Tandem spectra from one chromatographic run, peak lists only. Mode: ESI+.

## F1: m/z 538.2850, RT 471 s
133.086 (38), 143.076 (15), 147.082 (16), 195.055 (25), 207.061 (17), 275.126 (23), 281.115 (30), 289.115 (16), 295.120 (19), 295.159 (22), 324.147 (18), 397.194 (28), 438.227 (26), 476.354 (14), 485.349 (16), 493.364 (17), 495.153 (17), 538.284 (100)

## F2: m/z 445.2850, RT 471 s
125.062 (64), 133.088 (57), 134.105 (63), 150.026 (63), 219.136 (60), 237.117 (64), 271.124 (100), 275.127 (71), 277.113 (79), 329.047 (59), 356.089 (81), 363.051 (60), 373.113 (70), 387.189 (70), 387.213 (86), 391.266 (59), 408.292 (83), 427.251 (70)

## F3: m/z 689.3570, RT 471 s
117.096 (38), 131.073 (18), 229.079 (26), 253.154 (51), 263.095 (35), 330.191 (23), 350.229 (26), 365.259 (30), 389.170 (18), 430.708 (18), 550.265 (42), 590.750 (40), 621.415 (34), 642.995 (20), 643.335 (17), 660.380 (40), 677.040 (100), 680.854 (22)

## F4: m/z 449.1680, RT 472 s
124.089 (23), 146.983 (100), 149.023 (53), 211.109 (26), 217.022 (40), 235.027 (26), 235.041 (32), 279.058 (64), 295.148 (24), 331.203 (23), 335.117 (35), 349.101 (62), 362.244 (32), 373.232 (23), 389.268 (22), 392.245 (27), 431.185 (23), 431.279 (22)

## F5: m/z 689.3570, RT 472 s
81.074 (6), 142.955 (10), 247.097 (6), 281.125 (5), 292.225 (6), 307.112 (10), 310.154 (5), 329.125 (10), 423.847 (6), 459.022 (6), 546.289 (10), 564.782 (6), 569.979 (11), 589.021 (7), 635.368 (6), 644.381 (9), 660.354 (7), 689.347 (100)

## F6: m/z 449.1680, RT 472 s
94.073 (76), 146.979 (100), 149.023 (55), 221.112 (32), 223.010 (63), 235.037 (38), 249.114 (31), 249.205 (32), 267.141 (35), 279.059 (76), 307.093 (46), 335.126 (82), 336.120 (34), 349.114 (48), 361.372 (62), 369.259 (53), 431.274 (54), 432.293 (34)

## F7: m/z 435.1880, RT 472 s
146.984 (46), 155.069 (36), 156.079 (7), 164.991 (5), 187.157 (5), 217.026 (22), 229.053 (5), 235.033 (25), 241.179 (7), 263.180 (7), 265.073 (11), 265.089 (4), 271.138 (7), 319.099 (5), 335.127 (100), 336.146 (8), 336.204 (6), 377.232 (7)

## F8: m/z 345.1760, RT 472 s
121.068 (4), 149.031 (3), 171.086 (15), 172.082 (4), 175.042 (4), 189.087 (7), 203.107 (100), 204.112 (13), 211.112 (3), 215.106 (6), 215.113 (5), 215.121 (4), 223.109 (3), 225.157 (3), 227.142 (8), 264.199 (3), 264.212 (3), 277.065 (3)

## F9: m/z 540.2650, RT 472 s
117.089 (62), 168.099 (71), 187.138 (55), 188.110 (100), 193.129 (65), 225.114 (62), 246.214 (63), 346.153 (49), 363.700 (75), 375.167 (49), 377.773 (51), 457.746 (62), 479.317 (51), 481.234 (43), 481.318 (43), 492.308 (72), 494.265 (43), 523.270 (68)

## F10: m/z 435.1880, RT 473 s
146.983 (45), 155.069 (54), 164.997 (6), 203.038 (2), 203.051 (3), 217.015 (2), 217.028 (6), 221.053 (2), 235.034 (28), 235.045 (13), 255.158 (2), 265.080 (7), 321.145 (6), 335.124 (100), 336.131 (11), 353.125 (2), 372.272 (3), 377.219 (3)

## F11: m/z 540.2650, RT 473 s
99.084 (29), 117.089 (60), 117.098 (50), 175.136 (82), 180.075 (37), 207.141 (27), 222.121 (35), 233.170 (30), 240.107 (30), 250.089 (29), 373.205 (57), 379.183 (35), 385.694 (27), 435.734 (100), 459.003 (29), 492.799 (35), 523.292 (42), 531.283 (74)

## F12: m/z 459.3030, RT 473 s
117.073 (26), 172.013 (35), 235.101 (47), 249.156 (35), 305.142 (36), 315.239 (30), 321.204 (27), 346.205 (47), 348.167 (35), 357.251 (27), 359.184 (39), 366.182 (48), 373.166 (42), 377.150 (50), 399.217 (41), 419.119 (33), 435.515 (37), 459.296 (100)

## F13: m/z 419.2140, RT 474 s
85.108 (23), 139.090 (54), 139.096 (65), 184.998 (31), 193.142 (22), 219.061 (100), 275.173 (23), 279.059 (33), 289.096 (34), 303.131 (25), 303.192 (25), 319.145 (79), 361.234 (29), 361.268 (39), 375.342 (37), 376.325 (33), 401.217 (28), 419.214 (74)

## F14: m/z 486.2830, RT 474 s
83.088 (7), 99.052 (6), 100.113 (100), 119.091 (4), 145.075 (5), 149.025 (4), 151.079 (5), 167.090 (4), 203.186 (4), 204.104 (6), 221.032 (6), 247.063 (38), 260.132 (4), 263.026 (4), 277.934 (5), 359.748 (15), 388.225 (4), 444.279 (5)

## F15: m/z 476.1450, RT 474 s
149.019 (44), 207.066 (100), 211.065 (38), 220.107 (79), 229.051 (99), 252.092 (55), 263.118 (37), 274.091 (36), 314.161 (35), 322.186 (47), 343.109 (36), 363.218 (44), 393.329 (53), 395.154 (37), 409.180 (48), 409.192 (80), 435.104 (34), 435.287 (52)

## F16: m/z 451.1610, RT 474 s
67.054 (8), 95.087 (16), 105.037 (10), 127.114 (8), 131.085 (8), 147.122 (8), 153.128 (10), 197.080 (7), 247.765 (10), 275.088 (7), 290.092 (7), 323.144 (8), 353.152 (8), 392.846 (9), 393.168 (13), 410.180 (100), 411.105 (8), 434.199 (10)

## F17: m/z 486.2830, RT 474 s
100.113 (100), 100.119 (23), 111.050 (12), 130.048 (15), 149.022 (19), 185.033 (11), 227.101 (12), 247.061 (79), 264.111 (14), 296.024 (14), 315.843 (27), 317.188 (15), 328.163 (17), 329.155 (12), 347.155 (14), 369.064 (11), 451.283 (16), 486.282 (43)

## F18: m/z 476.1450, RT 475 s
140.128 (55), 149.020 (88), 150.033 (94), 234.073 (63), 239.211 (61), 246.145 (52), 310.108 (81), 355.098 (94), 387.225 (100), 391.252 (60), 399.265 (57), 412.189 (84), 415.255 (64), 415.288 (78), 419.202 (64), 419.393 (76), 421.143 (75), 441.144 (67)

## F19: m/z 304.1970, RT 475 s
72.045 (100), 133.100 (10), 146.015 (9), 171.120 (14), 175.109 (8), 189.167 (14), 192.103 (13), 199.153 (12), 204.112 (8), 217.169 (8), 219.173 (17), 219.184 (13), 231.176 (10), 248.170 (8), 259.106 (9), 259.173 (19), 262.214 (8), 304.192 (17)

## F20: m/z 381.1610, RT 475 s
98.027 (39), 123.044 (76), 145.104 (33), 198.977 (41), 199.172 (73), 207.104 (40), 214.159 (35), 218.098 (44), 235.130 (48), 240.108 (53), 265.095 (43), 289.242 (100), 290.155 (36), 304.138 (37), 323.149 (46), 336.194 (37), 364.179 (34), 381.157 (69)

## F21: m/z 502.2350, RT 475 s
112.113 (17), 147.118 (16), 165.098 (18), 202.971 (20), 207.058 (30), 265.115 (32), 268.888 (36), 309.166 (20), 318.999 (21), 333.160 (17), 374.236 (19), 390.207 (20), 417.229 (41), 441.273 (21), 444.142 (25), 461.230 (27), 477.235 (100), 485.306 (39)

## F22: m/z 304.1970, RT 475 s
72.044 (100), 105.074 (12), 119.085 (11), 133.099 (11), 147.044 (26), 161.099 (31), 162.095 (11), 173.142 (12), 175.112 (11), 189.091 (10), 203.103 (18), 203.115 (16), 217.156 (26), 219.174 (24), 224.148 (9), 260.185 (11), 262.216 (19), 263.117 (21)

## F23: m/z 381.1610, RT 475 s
109.102 (35), 121.102 (73), 137.136 (61), 165.065 (38), 180.072 (33), 193.089 (42), 215.155 (100), 221.172 (32), 252.133 (35), 253.113 (33), 277.154 (32), 294.222 (39), 295.098 (87), 307.231 (35), 309.165 (53), 310.180 (42), 321.133 (32), 325.141 (42)

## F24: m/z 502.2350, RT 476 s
185.104 (53), 231.103 (49), 233.168 (61), 235.126 (47), 267.169 (90), 303.215 (100), 314.088 (38), 367.212 (44), 371.094 (44), 379.164 (47), 380.157 (36), 387.160 (44), 389.251 (77), 399.210 (39), 411.018 (36), 415.136 (43), 431.228 (55), 432.214 (43)

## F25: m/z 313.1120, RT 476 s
91.055 (74), 111.119 (60), 117.065 (56), 125.038 (49), 135.087 (71), 145.099 (81), 150.122 (54), 155.084 (51), 157.101 (76), 161.070 (59), 173.143 (63), 175.110 (71), 203.110 (80), 211.149 (67), 231.099 (51), 239.067 (50), 255.117 (100), 295.156 (47)

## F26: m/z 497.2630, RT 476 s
99.048 (10), 117.093 (6), 172.818 (7), 173.085 (8), 175.108 (6), 203.192 (10), 223.144 (9), 249.132 (8), 292.098 (8), 358.184 (6), 361.280 (6), 371.223 (100), 388.186 (6), 396.110 (7), 405.250 (8), 435.284 (8), 439.233 (16), 480.301 (7)

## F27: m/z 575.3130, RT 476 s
201.162 (7), 211.099 (6), 235.127 (7), 303.148 (13), 332.207 (7), 338.192 (8), 366.764 (6), 378.162 (8), 382.156 (15), 393.185 (8), 407.253 (11), 407.303 (6), 427.241 (8), 467.276 (6), 514.782 (7), 529.294 (9), 563.468 (12), 575.319 (100)

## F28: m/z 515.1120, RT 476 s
143.110 (58), 154.092 (43), 200.129 (38), 207.060 (38), 217.044 (38), 229.053 (61), 237.145 (90), 280.012 (48), 336.170 (43), 352.678 (49), 356.156 (64), 357.134 (100), 392.161 (38), 409.191 (59), 444.167 (46), 453.227 (39), 472.079 (39), 487.268 (39)

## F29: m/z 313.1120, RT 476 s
58.076 (18), 109.106 (17), 111.087 (24), 119.090 (26), 123.121 (17), 137.134 (17), 139.012 (30), 144.093 (26), 147.123 (43), 157.101 (33), 175.114 (26), 178.053 (19), 186.902 (18), 197.134 (19), 203.113 (100), 268.269 (25), 285.129 (24), 297.245 (21)

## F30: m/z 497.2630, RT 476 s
100.090 (8), 170.948 (8), 179.103 (33), 195.107 (10), 207.150 (10), 208.117 (12), 233.181 (9), 275.214 (9), 313.155 (12), 324.093 (10), 324.103 (7), 371.219 (100), 372.231 (18), 373.179 (7), 395.197 (8), 410.212 (11), 479.230 (9), 480.218 (7)

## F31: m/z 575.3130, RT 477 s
89.066 (32), 135.046 (32), 213.118 (39), 241.165 (47), 267.164 (33), 269.153 (38), 287.104 (33), 361.146 (34), 389.193 (72), 416.251 (32), 483.204 (33), 495.244 (32), 496.398 (33), 503.321 (100), 538.247 (66), 539.298 (52), 554.328 (33), 567.311 (38)

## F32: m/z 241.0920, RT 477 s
91.057 (61), 93.071 (19), 105.070 (28), 105.076 (60), 128.061 (40), 128.068 (30), 129.072 (38), 130.079 (17), 141.074 (32), 143.088 (100), 152.071 (33), 165.067 (23), 166.075 (18), 167.090 (20), 171.085 (47), 172.099 (25), 173.091 (16), 185.133 (70)

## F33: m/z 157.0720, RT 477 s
74.936 (3), 77.044 (3), 91.052 (3), 115.052 (14), 115.056 (31), 116.061 (10), 127.049 (4), 127.057 (12), 128.059 (15), 128.066 (7), 129.063 (5), 141.069 (100), 141.081 (21), 142.072 (14), 142.082 (32), 142.090 (12), 143.072 (5), 143.084 (6)

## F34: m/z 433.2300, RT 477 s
120.084 (27), 121.062 (26), 159.077 (27), 192.152 (43), 219.135 (63), 227.095 (36), 227.187 (28), 256.068 (38), 265.120 (70), 301.216 (42), 306.195 (27), 310.096 (26), 333.142 (53), 351.133 (35), 375.220 (100), 389.238 (40), 393.184 (28), 416.241 (34)

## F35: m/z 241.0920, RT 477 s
91.051 (50), 91.057 (95), 93.072 (35), 105.037 (26), 105.080 (59), 128.062 (39), 128.069 (55), 129.071 (53), 143.085 (83), 157.070 (40), 157.100 (29), 159.030 (27), 160.075 (25), 167.083 (32), 171.082 (100), 171.120 (31), 180.104 (36), 185.132 (42)

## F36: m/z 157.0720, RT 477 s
79.055 (4), 91.052 (4), 105.068 (5), 115.054 (41), 115.062 (12), 116.053 (4), 116.079 (13), 117.068 (5), 127.052 (4), 128.052 (4), 128.062 (31), 129.070 (26), 141.067 (70), 141.076 (69), 142.079 (100), 143.070 (6), 144.088 (5), 155.091 (5)

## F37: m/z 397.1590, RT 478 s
119.025 (35), 121.068 (34), 145.114 (34), 146.992 (37), 147.124 (30), 205.095 (29), 221.094 (72), 237.079 (28), 267.116 (100), 274.139 (41), 277.145 (36), 286.069 (67), 315.142 (36), 327.138 (74), 328.161 (35), 339.195 (43), 341.129 (53), 341.138 (85)

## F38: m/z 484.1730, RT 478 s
59.054 (42), 101.056 (92), 101.063 (61), 133.092 (100), 137.100 (45), 216.099 (35), 234.131 (53), 247.062 (59), 251.219 (55), 263.171 (38), 278.143 (78), 311.186 (36), 341.169 (43), 362.246 (52), 411.218 (44), 426.162 (43), 445.208 (47), 457.049 (36)

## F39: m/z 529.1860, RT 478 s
149.021 (73), 149.031 (58), 161.107 (21), 189.055 (29), 207.063 (57), 207.074 (33), 231.193 (22), 237.159 (30), 247.052 (30), 247.109 (21), 297.044 (27), 305.170 (24), 317.663 (21), 355.089 (100), 384.092 (21), 413.125 (42), 473.826 (21), 493.272 (35)

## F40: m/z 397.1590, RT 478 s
115.076 (17), 149.028 (30), 157.106 (19), 177.132 (22), 181.083 (26), 207.033 (21), 237.098 (17), 260.140 (17), 267.168 (26), 275.150 (24), 277.103 (34), 281.100 (24), 295.123 (39), 324.090 (17), 327.146 (100), 341.123 (44), 341.136 (55), 389.180 (20)

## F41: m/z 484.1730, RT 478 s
101.061 (100), 117.089 (14), 136.059 (17), 141.075 (10), 150.142 (13), 214.080 (10), 224.078 (9), 292.158 (14), 319.143 (10), 324.135 (9), 355.093 (13), 358.157 (14), 402.160 (10), 403.162 (9), 426.157 (13), 426.731 (14), 443.242 (15), 443.282 (9)

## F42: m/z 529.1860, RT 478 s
89.068 (80), 105.042 (89), 149.026 (84), 189.058 (89), 207.063 (60), 207.074 (64), 253.107 (57), 265.109 (67), 297.032 (76), 323.160 (57), 324.153 (59), 337.010 (59), 350.175 (65), 355.074 (100), 355.091 (71), 356.084 (64), 402.169 (65), 520.318 (70)

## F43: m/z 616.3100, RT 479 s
89.060 (12), 112.052 (13), 133.099 (29), 159.099 (12), 182.112 (16), 184.134 (13), 207.062 (18), 228.269 (100), 333.250 (16), 359.184 (13), 512.307 (13), 533.284 (16), 557.273 (40), 572.581 (14), 588.810 (13), 598.634 (40), 598.806 (14), 599.146 (14)

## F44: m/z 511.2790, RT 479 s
116.070 (27), 116.076 (15), 121.064 (9), 137.134 (9), 178.122 (24), 180.139 (12), 181.128 (8), 209.125 (9), 209.136 (8), 248.196 (51), 248.205 (100), 249.209 (15), 255.133 (47), 276.197 (24), 277.200 (8), 308.222 (23), 326.238 (13), 368.243 (14)

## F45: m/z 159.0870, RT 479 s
91.055 (13), 91.064 (13), 105.074 (18), 115.053 (19), 116.058 (5), 119.085 (13), 119.091 (11), 127.057 (9), 128.060 (33), 128.069 (4), 129.072 (100), 130.072 (11), 130.081 (5), 141.078 (11), 142.084 (7), 143.085 (7), 144.097 (18), 145.071 (4)

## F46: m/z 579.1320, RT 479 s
121.037 (1), 149.025 (40), 150.027 (1), 189.059 (2), 207.066 (100), 208.068 (7), 208.077 (2), 221.120 (1), 297.048 (2), 355.078 (9), 355.091 (4), 356.082 (2), 395.241 (1), 413.127 (15), 414.128 (3), 427.255 (1), 473.207 (1), 561.138 (3)

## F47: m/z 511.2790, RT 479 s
116.072 (36), 163.109 (16), 178.125 (24), 180.139 (12), 209.126 (15), 209.137 (8), 248.201 (100), 248.212 (25), 249.207 (12), 249.220 (7), 255.136 (35), 276.189 (8), 276.204 (11), 308.217 (12), 308.232 (10), 326.236 (7), 368.237 (7), 368.250 (15)

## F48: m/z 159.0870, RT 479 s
77.039 (6), 91.055 (9), 103.054 (12), 105.069 (12), 115.057 (15), 116.057 (10), 116.065 (8), 117.070 (7), 119.081 (15), 119.095 (4), 120.089 (8), 128.059 (23), 129.070 (100), 130.074 (12), 130.079 (16), 131.090 (14), 143.089 (7), 144.093 (33)

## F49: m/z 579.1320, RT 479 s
149.024 (50), 150.024 (2), 180.114 (1), 207.067 (100), 208.065 (3), 208.074 (5), 297.038 (2), 297.051 (2), 339.091 (2), 355.082 (8), 355.096 (2), 356.082 (1), 356.105 (1), 413.127 (15), 414.135 (2), 561.149 (2)

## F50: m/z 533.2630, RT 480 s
137.134 (3), 138.054 (3), 277.118 (6), 316.188 (6), 376.214 (5), 413.243 (79), 414.245 (15), 436.226 (5), 473.263 (100), 474.269 (21)

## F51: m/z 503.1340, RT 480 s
119.088 (66), 149.021 (44), 175.114 (37), 177.093 (37), 203.115 (50), 213.090 (81), 226.048 (38), 261.108 (58), 288.093 (100), 304.264 (52), 345.178 (38), 348.208 (39), 375.224 (38), 391.119 (53), 441.306 (80), 473.233 (54), 485.234 (38), 486.238 (37)

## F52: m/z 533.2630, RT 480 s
138.054 (5), 255.141 (3), 265.110 (2), 277.111 (5), 277.124 (5), 316.192 (5), 376.205 (4), 413.243 (80), 414.242 (12), 414.259 (3), 436.234 (5), 473.264 (100), 474.268 (21), 474.292 (4)

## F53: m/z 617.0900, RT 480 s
133.086 (54), 191.116 (90), 223.062 (88), 228.271 (100), 229.043 (73), 232.141 (65), 321.132 (57), 411.198 (48), 421.173 (47), 433.192 (47), 438.218 (53), 446.198 (53), 482.134 (78), 517.279 (47), 544.270 (88), 554.252 (48), 599.315 (97), 609.260 (55)

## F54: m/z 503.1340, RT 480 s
149.026 (100), 207.070 (33), 214.087 (30), 234.156 (41), 263.059 (61), 263.133 (38), 288.101 (53), 321.122 (53), 363.145 (97), 379.312 (32), 391.120 (87), 415.229 (35), 420.141 (73), 421.074 (44), 422.056 (35), 463.211 (53), 463.228 (65), 467.317 (45)

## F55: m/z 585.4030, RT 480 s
115.076 (45), 117.087 (55), 117.095 (100), 123.122 (29), 207.068 (28), 213.075 (76), 254.126 (39), 257.120 (26), 273.114 (26), 295.135 (48), 368.197 (29), 393.221 (32), 418.146 (26), 510.596 (25), 511.086 (55), 513.293 (40), 546.240 (54), 568.192 (45)

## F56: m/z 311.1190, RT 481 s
93.077 (15), 111.090 (15), 121.099 (24), 131.086 (18), 133.101 (18), 135.078 (25), 135.085 (22), 149.097 (28), 149.132 (20), 149.139 (16), 159.115 (30), 163.111 (13), 177.122 (30), 177.133 (100), 187.126 (15), 205.125 (46), 211.161 (18), 294.228 (15)

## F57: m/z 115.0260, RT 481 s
61.005 (4), 62.017 (4), 63.020 (4), 63.024 (7), 65.033 (4), 65.038 (3), 75.012 (7), 86.014 (3), 87.020 (7), 89.041 (100)

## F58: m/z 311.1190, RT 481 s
95.094 (8), 113.059 (9), 117.076 (7), 121.099 (7), 121.108 (14), 131.090 (6), 133.109 (6), 135.079 (13), 149.098 (31), 149.138 (9), 159.083 (6), 159.120 (36), 177.127 (100), 177.141 (16), 205.119 (10), 205.132 (17), 211.113 (6), 229.056 (8)

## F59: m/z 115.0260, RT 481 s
59.997 (16), 65.044 (62), 74.014 (20), 75.005 (27), 75.012 (14), 75.030 (14), 87.025 (13), 89.036 (80), 89.042 (100)

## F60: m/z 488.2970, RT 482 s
83.085 (5), 100.114 (100), 101.119 (4), 108.095 (3), 154.056 (4), 220.116 (3), 225.091 (3), 225.135 (3), 243.027 (7), 265.122 (5), 287.064 (4), 363.038 (3), 415.138 (5), 429.182 (7), 429.200 (8), 429.284 (4), 447.236 (4), 488.295 (5)

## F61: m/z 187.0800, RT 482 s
91.055 (61), 105.072 (27), 115.053 (41), 115.061 (20), 117.068 (25), 128.062 (30), 129.071 (100), 129.079 (19), 130.083 (16), 142.076 (19), 143.077 (14), 143.085 (15), 146.071 (17), 152.058 (15), 157.060 (29), 157.070 (18), 158.072 (22), 173.098 (15)

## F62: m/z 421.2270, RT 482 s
91.057 (15), 141.108 (22), 141.116 (30), 147.119 (19), 149.017 (15), 164.058 (18), 189.133 (16), 214.079 (34), 214.087 (100), 214.107 (48), 221.075 (54), 249.161 (23), 249.191 (15), 321.172 (88), 353.108 (20), 359.266 (32), 361.259 (42), 404.247 (15)

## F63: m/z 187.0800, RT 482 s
63.929 (8), 91.052 (20), 91.057 (39), 105.071 (21), 115.056 (39), 128.063 (48), 129.072 (100), 130.077 (17), 131.080 (8), 141.068 (14), 143.087 (16), 157.072 (15), 157.102 (10), 158.069 (16), 158.082 (10), 171.082 (16), 172.088 (10), 173.080 (9)

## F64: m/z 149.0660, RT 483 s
77.041 (45), 91.056 (100), 93.072 (8), 93.077 (20), 103.058 (32), 105.050 (8), 105.067 (19), 105.073 (56), 106.076 (24), 115.055 (60), 115.067 (10), 116.064 (10), 119.092 (17), 121.067 (11), 133.050 (10), 133.082 (10), 134.076 (11), 143.064 (14)

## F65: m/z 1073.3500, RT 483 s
265.188 (26), 412.181 (28), 412.195 (23), 486.287 (23), 560.301 (29), 709.187 (22), 722.698 (24), 742.934 (38), 780.576 (26), 840.074 (23), 902.147 (37), 919.055 (33), 986.141 (28), 997.591 (100), 1028.197 (26), 1036.679 (23), 1038.598 (29), 1055.262 (31)

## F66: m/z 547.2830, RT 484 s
138.095 (10), 217.097 (17), 239.098 (9), 301.181 (15), 309.193 (8), 319.158 (29), 333.197 (9), 348.974 (9), 359.145 (17), 363.174 (14), 399.164 (14), 411.195 (24), 422.163 (13), 435.206 (52), 455.258 (10), 517.386 (9), 526.296 (11), 547.284 (100)

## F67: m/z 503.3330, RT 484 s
116.109 (52), 116.116 (55), 207.101 (37), 231.106 (48), 265.142 (78), 317.136 (36), 358.685 (96), 361.232 (38), 379.160 (100), 404.135 (69), 430.273 (41), 463.195 (52), 463.216 (47), 463.238 (38), 463.276 (57), 465.102 (49), 485.314 (82), 486.183 (48)

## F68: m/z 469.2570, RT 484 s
121.103 (16), 129.076 (13), 177.025 (13), 212.048 (21), 227.103 (11), 228.092 (11), 267.147 (12), 293.112 (16), 293.144 (14), 347.194 (20), 381.441 (10), 390.310 (14), 395.032 (15), 411.199 (100), 412.202 (38), 423.248 (10), 431.412 (16), 469.256 (22)

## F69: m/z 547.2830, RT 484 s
186.135 (65), 193.098 (56), 255.121 (81), 259.117 (58), 259.157 (56), 307.139 (100), 355.155 (60), 379.129 (63), 403.114 (60), 406.199 (72), 416.280 (63), 421.986 (93), 485.329 (58), 490.294 (84), 491.041 (88), 498.706 (72), 503.260 (60), 538.299 (65)

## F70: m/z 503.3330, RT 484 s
115.074 (45), 256.041 (37), 257.134 (73), 347.192 (37), 369.177 (37), 377.104 (54), 389.072 (51), 398.169 (100), 415.284 (54), 415.319 (46), 416.175 (57), 421.193 (42), 441.251 (66), 450.249 (97), 463.259 (73), 463.303 (57), 486.302 (64), 487.274 (90)

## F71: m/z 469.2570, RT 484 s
137.097 (9), 149.107 (18), 167.025 (15), 211.105 (18), 212.084 (10), 268.272 (12), 297.198 (17), 321.182 (17), 347.137 (15), 365.119 (10), 365.227 (9), 376.665 (9), 411.062 (10), 411.195 (100), 411.211 (83), 412.210 (45), 429.239 (9), 469.256 (73)

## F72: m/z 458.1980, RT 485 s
103.075 (51), 121.103 (71), 133.104 (39), 157.106 (36), 161.102 (41), 172.120 (51), 202.142 (40), 219.139 (37), 243.137 (83), 289.117 (49), 313.065 (37), 324.065 (47), 325.288 (100), 327.178 (71), 337.168 (37), 358.239 (41), 362.282 (43), 418.210 (40)

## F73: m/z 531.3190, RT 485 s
131.073 (33), 156.088 (35), 229.050 (32), 277.139 (36), 303.183 (36), 313.322 (53), 335.301 (45), 411.195 (45), 412.195 (31), 412.210 (35), 433.746 (37), 448.169 (32), 473.304 (100), 474.304 (32), 490.162 (65), 490.304 (36), 495.261 (37), 515.310 (45)

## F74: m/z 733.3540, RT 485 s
115.965 (2), 189.117 (2), 366.145 (2), 377.176 (2), 398.071 (2), 411.197 (3), 411.210 (2), 516.758 (2), 521.253 (2), 555.253 (2), 559.377 (2), 589.337 (2), 606.271 (2), 607.203 (3), 609.966 (2), 677.335 (2), 703.365 (2), 733.364 (100)

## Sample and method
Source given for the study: cover crops
Preparation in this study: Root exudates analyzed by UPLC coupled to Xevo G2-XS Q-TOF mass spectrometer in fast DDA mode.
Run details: material: root exudate
Data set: CoverCrop RootExudates LCMS/MS DDA
Keywords: cover crops
